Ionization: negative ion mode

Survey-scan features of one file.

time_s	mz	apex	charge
410	143.900	2.8e1	-
410	144.897	2.7e1	-
412	246.940	2.4e1	-
413	156.898	5.2e1	-
413	137.011	2.1e1	-
414	517.267	8.6e1	1
415	305.784	2.0e1	-
416	517.274	1.2e2	-
417	161.893	3.6e1	-
418	250.946	2.0e1	-
420	156.896	5.4e1	-
422	144.898	2.9e1	-
425	148.903	2.0e1	-
433	161.894	3.8e1	-
439	250.947	2.3e1	-
442	137.011	2.1e1	-
443	707.362	3.7e1	-
444	291.186	2.9e1	-
445	161.895	4.6e1	-
448	160.894	6.9e1	-
448	144.900	3.1e1	-
449	164.897	4.8e1	-
450	250.942	1.9e1	-
455	146.900	4.0e1	-
458	306.789	1.9e1	-
459	143.900	2.3e1	-
461	148.897	2.0e1	-
463	161.897	3.6e1	-
463	137.009	1.9e1	-
467	164.895	4.2e1	-
468	142.901	2.0e1	-
478	531.281	2.2e1	-
484	475.116	4.8e1	1
484	563.110	3.7e1	-
484	565.127	3.6e1	-
484	479.118	2.2e1	-
485	519.118	2.1e1	-
491	137.009	1.9e1	-
502	115.922	4.3e1	-
509	161.896	4.6e1	-
509	148.903	1.9e1	-
519	143.900	2.1e1	-
521	148.898	1.9e1	-
524	190.889	1.9e1	-
525	100.934	1.9e1	-
526	144.899	2.9e1	-
536	140.901	2.2e1	-
539	143.901	2.6e1	-
542	144.901	3.0e1	-
543	158.892	2.8e1	-
556	161.894	3.2e1	-
557	164.896	3.5e1	-
561	146.899	2.7e1	-
566	144.899	2.3e1	-
569	115.922	4.1e1	-
571	146.899	2.7e1	-
575	368.978	5.7e1	-
577	156.896	3.5e1	-
581	161.894	2.7e1	-
585	146.903	3.0e1	-
586	146.899	3.4e1	-
591	143.901	2.5e1	-
594	159.895	4.8e1	-
596	161.896	3.1e1	-
608	100.936	2.0e1	-
614	162.895	6.7e1	-
618	160.895	3.8e1	-
618	161.896	3.0e1	-
618	158.894	2.9e1	-
634	146.900	2.4e1	-
638	160.894	3.8e1	-
644	117.929	2.1e1	-
644	144.902	2.0e1	-
645	158.893	2.5e1	-
653	174.867	2.1e1	-
657	158.896	2.3e1	-
668	164.895	2.4e1	-
669	146.900	1.9e1	-
677	159.895	3.4e1	-
678	137.009	2.1e1	-
681	160.894	3.5e1	-
682	162.895	5.4e1	-
682	158.894	2.0e1	-
690	164.897	2.6e1	-
690	161.894	2.4e1	-
690	265.152	2.0e1	-
692	156.895	2.7e1	-
696	146.900	2.5e1	-
696	161.896	1.9e1	-
698	344.864	2.0e1	-
703	265.153	5.3e1	-
703	159.896	2.8e1	-
717	146.899	2.1e1	-
725	117.928	2.1e1	-
728	156.896	1.9e1	-
729	161.896	2.1e1	-
730	137.009	2.4e1	-
751	486.295	3.3e1	-
755	485.289	9.9e1	-
757	159.895	2.2e1	-
